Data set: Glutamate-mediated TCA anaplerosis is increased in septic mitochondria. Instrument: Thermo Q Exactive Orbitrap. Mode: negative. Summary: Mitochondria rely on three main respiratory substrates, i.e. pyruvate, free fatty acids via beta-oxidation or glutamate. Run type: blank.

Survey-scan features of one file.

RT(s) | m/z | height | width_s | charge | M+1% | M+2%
1247 | 291.083 | 4.7e5 | 10 | - | - | -
1247 | 373.087 | 1.2e5 | 13 | - | - | -
1249 | 151.077 | 3.7e5 | 11 | - | - | -
1250 | 119.035 | 2.1e5 | 5 | - | - | -
1250 | 116.921 | 1.4e5 | 124 | - | - | -
1250 | 189.114 | 1.4e5 | 56 | - | - | -
1250 | 271.117 | 1.2e5 | 112 | - | - | -
1251 | 274.167 | 1.8e5 | 25 | - | - | -
1253 | 119.035 | 2.0e5 | 4 | - | - | -
1253 | 213.075 | 1.2e5 | 11 | - | - | -
1254 | 411.397 | 4.5e5 | 17 | 1 | 28 | -
1254 | 112.972 | 1.3e5 | 113 | - | - | -
1256 | 286.136 | 1.2e5 | 21 | - | - | -
1256 | 142.096 | 1.9e5 | 70 | - | - | -
1256 | 417.113 | 1.4e5 | 17 | - | - | -
1257 | 171.099 | 1.6e5 | 9 | - | - | -
1257 | 173.107 | 1.4e5 | 19 | - | - | -
1257 | 254.110 | 3.3e5 | 20 | - | - | -
1257 | 239.091 | 1.4e5 | 31 | - | - | -
1258 | 275.089 | 1.5e5 | 16 | - | - | -
1258 | 385.222 | 1.4e5 | 15 | - | - | -
1258 | 357.092 | 1.4e5 | 16 | - | - | -
1258 | 223.029 | 1.3e5 | 16 | - | - | -
1258 | 171.107 | 1.7e5 | 16 | - | - | -
1259 | 135.045 | 2.6e6 | 2 | - | - | -
1259 | 195.101 | 1.2e5 | 11 | - | - | -
1260 | 159.100 | 1.6e5 | 8 | - | - | -
1260 | 253.106 | 2.8e6 | 20 | - | - | -
1260 | 285.133 | 9.1e5 | 24 | - | - | -
1260 | 193.085 | 8.1e5 | 19 | 1 | 11 | -
1260 | 335.110 | 5.9e5 | 21 | 1 | 15 | -
1261 | 186.114 | 6.7e5 | 16 | - | - | -
1261 | 113.097 | 3.5e5 | 13 | - | - | -
1261 | 119.035 | 2.1e5 | 13 | - | - | -
1261 | 367.136 | 1.8e5 | 20 | - | - | -
1263 | 299.052 | 2.0e5 | 8 | - | - | -
1263 | 141.092 | 2.2e6 | 79 | - | - | -
1263 | 183.103 | 2.9e5 | 17 | - | - | -
1263 | 209.068 | 2.8e5 | 108 | - | - | -
1264 | 217.049 | 1.8e6 | 9 | 1 | 10 | -
1264 | 300.255 | 2.0e5 | 21 | - | - | -
1264 | 297.172 | 1.6e5 | 7 | - | - | -
1264 | 317.138 | 1.5e5 | 9 | - | - | -
1264 | 256.229 | 1.3e6 | 18 | - | - | -
1266 | 212.130 | 1.3e5 | 37 | - | - | -
1267 | 257.232 | 2.2e5 | 19 | - | - | -
1268 | 244.156 | 9.9e5 | 14 | 1 | 12 | -
1271 | 269.089 | 3.8e5 | 111 | - | - | -
1271 | 125.061 | 2.9e5 | 28 | - | - | -
1271 | 287.243 | 2.9e5 | 110 | - | - | -
1271 | 119.035 | 2.4e5 | 16 | - | - | -
1271 | 165.979 | 2.3e5 | 18 | - | - | -
1271 | 84.991 | 1.8e5 | 10 | - | - | -
1271 | 213.075 | 1.3e5 | 19 | - | - | -
1273 | 200.130 | 2.1e5 | 25 | - | - | -
1273 | 280.160 | 3.5e5 | 144 | - | - | -
1273 | 301.214 | 1.1e5 | 18 | - | - | -
1275 | 173.119 | 2.3e5 | 13 | - | - | -
1275 | 168.067 | 3.8e5 | 37 | 1 | 11 | -
1278 | 227.177 | 1.7e5 | 73 | - | - | -
1283 | 375.279 | 3.2e5 | 26 | - | - | -
1283 | 214.146 | 3.1e5 | 12 | 1 | 13 | -
1284 | 339.302 | 1.1e6 | 33 | 1 | 23 | -
1284 | 115.077 | 1.3e5 | 16 | - | - | -
1285 | 399.324 | 1.4e6 | 31 | 1 | 25 | -
1285 | 385.308 | 1.2e5 | 22 | - | - | -
1285 | 182.010 | 1.1e5 | 7 | - | - | -
1288 | 357.313 | 4.6e5 | 15 | 1 | 22 | -
1289 | 168.103 | 1.5e5 | 14 | - | - | -
1290 | 197.119 | 8.2e5 | 18 | 1 | 14 | -
1290 | 227.130 | 2.6e5 | 15 | 1 | 17 | -
1290 | 119.035 | 2.0e5 | 4 | - | - | -
1291 | 139.077 | 9.6e5 | 17 | 1 | 9 | -
1291 | 209.119 | 1.3e5 | 9 | - | - | -
1292 | 499.413 | 9.2e5 | 17 | 1 | 30 | -
1292 | 119.035 | 1.9e5 | 3 | - | - | -
1295 | 487.116 | 1.2e5 | 26 | - | - | -
1295 | 94.030 | 8.1e5 | 9 | - | - | -
1297 | 405.113 | 3.7e5 | 22 | 1 | 20 | -
1297 | 75.009 | 5.4e5 | 3 | - | - | -
1297 | 159.690 | 1.3e5 | 13 | - | - | -
1297 | 257.101 | 1.1e5 | 19 | - | - | -
1299 | 279.053 | 2.4e5 | 16 | - | - | -
1299 | 87.009 | 2.1e5 | 3 | - | - | -
1299 | 159.111 | 1.5e5 | 14 | - | - | -
1299 | 217.062 | 3.5e5 | 16 | - | - | -
1300 | 323.110 | 1.3e6 | 17 | 1 | 14 | -
1300 | 88.049 | 8.2e5 | 12 | - | - | -
1300 | 75.009 | 5.0e5 | 3 | - | - | -
1300 | 363.177 | 1.6e5 | 15 | - | - | -
1301 | 158.519 | 1.6e5 | 8 | - | - | -
1301 | 483.127 | 1.3e5 | 13 | - | - | -
1301 | 244.081 | 7.6e5 | 23 | - | - | -
1301 | 159.689 | 1.5e5 | 12 | - | - | -
1301 | 188.093 | 1.5e5 | 12 | - | - | -
1302 | 523.288 | 1.8e6 | 11 | 1 | 28 | 6
1302 | 423.199 | 1.0e6 | 14 | 1 | 20 | -
1302 | 605.291 | 3.5e5 | 12 | 1 | 33 | -
1302 | 399.154 | 1.3e5 | 13 | - | - | -
1302 | 461.145 | 1.2e5 | 11 | - | - | -
